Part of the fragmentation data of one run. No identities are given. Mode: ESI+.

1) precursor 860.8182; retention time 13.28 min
strong (>30%): 210.1854 242.2112
medium (5-30%): 74.0969 303.3309 474.4287
weak (<5%): 129.9902 158.9642 216.9222 224.1996 320.2180 353.4215 506.4557 587.8285 621.1891

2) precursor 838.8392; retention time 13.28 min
strong (>30%): 90.9771 158.9640 226.9514
medium (5-30%): 362.9260 371.1616
weak (<5%): 70.0984 255.2975 370.0097 624.2763

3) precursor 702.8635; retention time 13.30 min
strong (>30%): 90.9771 158.9641 226.9515
medium (5-30%): 129.9878 226.9273 303.3055 303.3441 371.1644
weak (<5%): 229.1755 306.9689 362.9284 597.3572

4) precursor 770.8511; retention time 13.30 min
strong (>30%): 90.9772 158.9642 217.0493 226.9513
medium (5-30%): 210.1856 227.2120 303.3275 362.9270 371.1634
weak (<5%): 129.9878 226.9768 491.4387 555.8704 715.2269

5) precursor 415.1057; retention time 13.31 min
strong (>30%): 357.1471
medium (5-30%): 80.9483 82.9456 136.8979 287.1192 303.3340

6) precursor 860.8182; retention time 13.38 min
strong (>30%): 210.1852 242.2113
medium (5-30%): 74.0970 224.2001 474.4277
weak (<5%): 75.9111 120.8690 207.8690 216.9212 226.9504 506.4552

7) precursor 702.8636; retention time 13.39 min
strong (>30%): 90.9772 158.9643 226.9515
medium (5-30%): 371.1620
weak (<5%): 95.9139 165.0249 362.9247 402.7685 431.1236

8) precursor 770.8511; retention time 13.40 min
strong (>30%): 90.9772 158.9641 226.9514
medium (5-30%): 117.0271 129.9881 164.0821 226.9273 303.3177 303.3520 362.9263 371.1640 477.3229
weak (<5%): 309.2639

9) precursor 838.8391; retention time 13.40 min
strong (>30%): 90.9770 158.9639 226.9516
medium (5-30%): 146.1572 147.1718 207.0405 216.9911 282.9034 294.9412 303.3322 362.9279

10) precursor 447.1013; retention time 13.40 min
strong (>30%): 142.9387 311.1262
medium (5-30%): 90.9768 217.0543
weak (<5%): 106.9509 171.1481 184.8877 187.2079 303.3165 303.3512 329.7245

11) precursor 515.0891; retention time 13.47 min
strong (>30%): 311.1267
medium (5-30%): 90.9772 91.1161 142.9388 155.8792 303.3197

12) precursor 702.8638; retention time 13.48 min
strong (>30%): 90.9772 158.9641 226.9517
medium (5-30%): 74.0969 216.9753 217.0022 226.9278 303.3453 362.9267 371.1622
weak (<5%): 129.9880 217.7628 326.2528 365.2110

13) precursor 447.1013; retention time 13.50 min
strong (>30%): 142.9385 311.1262
medium (5-30%): 90.9771 303.3169 311.1667
weak (<5%): 106.9510 420.5169 430.0602

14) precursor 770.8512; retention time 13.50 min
strong (>30%): 90.9771 158.9643 226.9514
medium (5-30%): 303.3184 303.3527 362.9250 519.8220
weak (<5%): 75.0170 330.9500

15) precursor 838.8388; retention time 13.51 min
strong (>30%): 90.9770 158.9642 226.9516
medium (5-30%): 165.8245 362.9266 371.1605 430.9180 450.4556 566.2416
weak (<5%): 63.9760 219.7922 306.8431 825.4645

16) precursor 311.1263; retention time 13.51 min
strong (>30%): 142.9386 311.1264
medium (5-30%): 217.0546
weak (<5%): 51.9601 303.3322

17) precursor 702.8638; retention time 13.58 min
strong (>30%): 90.9772 158.9640 226.9513
medium (5-30%): 216.9785 303.3289 362.9260 371.1630
weak (<5%): 165.2169 540.3447

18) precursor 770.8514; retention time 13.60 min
strong (>30%): 90.9771 158.9640 226.9516
medium (5-30%): 129.9880 226.9274 362.9258
weak (<5%): 93.0526 219.0497 232.0798 251.8679 255.1483 294.9376

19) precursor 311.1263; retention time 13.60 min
strong (>30%): 142.9387 311.1262
medium (5-30%): 217.0548
weak (<5%): 56.0406 73.0637 184.8881 303.3237

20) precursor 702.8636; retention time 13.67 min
strong (>30%): 90.9771 158.9642 226.9514
medium (5-30%): 129.9881 362.9249 371.1638
weak (<5%): 116.0266 294.9382 453.3657

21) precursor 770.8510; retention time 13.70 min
strong (>30%): 90.9772 158.9640 226.9514
medium (5-30%): 225.1467 362.9255 371.1606
weak (<5%): 103.9224 111.9103 173.2252 226.9767 379.3027 414.4066 566.1777 629.6364

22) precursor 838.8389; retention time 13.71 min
strong (>30%): 90.9772 158.9642 226.9515
medium (5-30%): 217.0443 217.0710 226.9275 303.3212 362.9254 371.1591
weak (<5%): 89.0698 129.9872 287.8198

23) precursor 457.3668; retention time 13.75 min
strong (>30%): 74.0971
medium (5-30%): 57.0707 119.0289 141.0746 151.8465 221.9420 230.1500 233.2430 250.2404 328.2331
weak (<5%): 197.8738

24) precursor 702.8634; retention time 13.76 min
strong (>30%): 90.9771 158.9642 226.9516
medium (5-30%): 217.0992 303.3304
weak (<5%): 129.9879 137.8416 322.1217 362.9256 371.1588

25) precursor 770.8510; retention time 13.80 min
strong (>30%): 90.9772 158.9642 226.9515
medium (5-30%): 226.9272 362.9257 371.1627
weak (<5%): 287.1772 294.9359 500.7871 733.3208

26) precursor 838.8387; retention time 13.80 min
strong (>30%): 90.9771 158.9641 217.0581 226.9513
medium (5-30%): 226.9271 294.9378 303.3143 303.3470 362.9263 396.3345
weak (<5%): 80.9492 254.7767 290.8107 781.4504

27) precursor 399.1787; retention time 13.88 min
strong (>30%): 142.9386 399.1787
medium (5-30%): 303.3216 319.2226
weak (<5%): 80.9482 90.9772 128.0302 358.1481 390.1094

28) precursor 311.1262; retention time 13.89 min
strong (>30%): 142.9388 311.1262
medium (5-30%): 303.3189 303.3551
weak (<5%): 87.9380 188.0043 225.7677

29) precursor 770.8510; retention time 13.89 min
strong (>30%): 90.9771 158.9641 226.9514
medium (5-30%): 225.1485 362.9252 371.1620
weak (<5%): 94.9101 127.0486 225.1274 618.3597

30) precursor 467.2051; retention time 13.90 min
strong (>30%): 198.9648 242.9552 311.0910 355.0793 399.1815 467.2063
medium (5-30%): 62.9824 74.0969 90.9764 142.9382 303.3256

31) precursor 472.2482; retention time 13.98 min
strong (>30%): 218.1380 403.1998
medium (5-30%): 74.0972 80.9485 172.9571 219.0113 281.1110 303.3210 335.8817 385.1893 426.2148

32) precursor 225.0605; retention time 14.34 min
strong (>30%): 155.9746 156.9753 178.9575 201.9735 225.0626
medium (5-30%): 157.9841 165.0777 177.9561

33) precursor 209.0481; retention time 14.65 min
strong (>30%): 203.9385 209.0473
medium (5-30%): 73.9938 91.0574 117.9596 121.1023 155.9743 185.9275 203.8808 207.0332

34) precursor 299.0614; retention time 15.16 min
strong (>30%): 219.8418 219.8665 268.9966 285.0268 299.0616
medium (5-30%): 88.8778 91.0581 283.0500

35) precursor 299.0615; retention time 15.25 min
strong (>30%): 219.8388 219.8632 285.0280 299.0603
medium (5-30%): 60.9178 91.0576 268.9990

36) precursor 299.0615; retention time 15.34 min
strong (>30%): 219.8407 219.8661 285.0279 299.0618
medium (5-30%): 55.0760 63.0684 73.0472 91.0578 165.8889 268.9974

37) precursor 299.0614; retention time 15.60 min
strong (>30%): 218.9618 285.0295 299.0618
medium (5-30%): 74.9687 91.0578 128.0673 187.7919 225.9679 226.8560 268.9967 283.0272

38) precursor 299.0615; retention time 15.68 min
strong (>30%): 285.0276 299.0612
medium (5-30%): 91.0575 251.0039 268.9962

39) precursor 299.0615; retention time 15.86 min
strong (>30%): 220.1491 285.0288 299.0604
medium (5-30%): 73.0473 91.0582 113.9718 130.8520 220.1705 268.9988

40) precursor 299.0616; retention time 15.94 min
strong (>30%): 223.9301 285.0287 299.0608
medium (5-30%): 91.0575 207.1083 227.0401

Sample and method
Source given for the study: environmental samples
Instrument: Q Exactive
Run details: material: seawater dissolved organic matter (PPL extract); method: LC-MS/MS positive mode, Q Exactive; setting: CTD cast seawater
Title: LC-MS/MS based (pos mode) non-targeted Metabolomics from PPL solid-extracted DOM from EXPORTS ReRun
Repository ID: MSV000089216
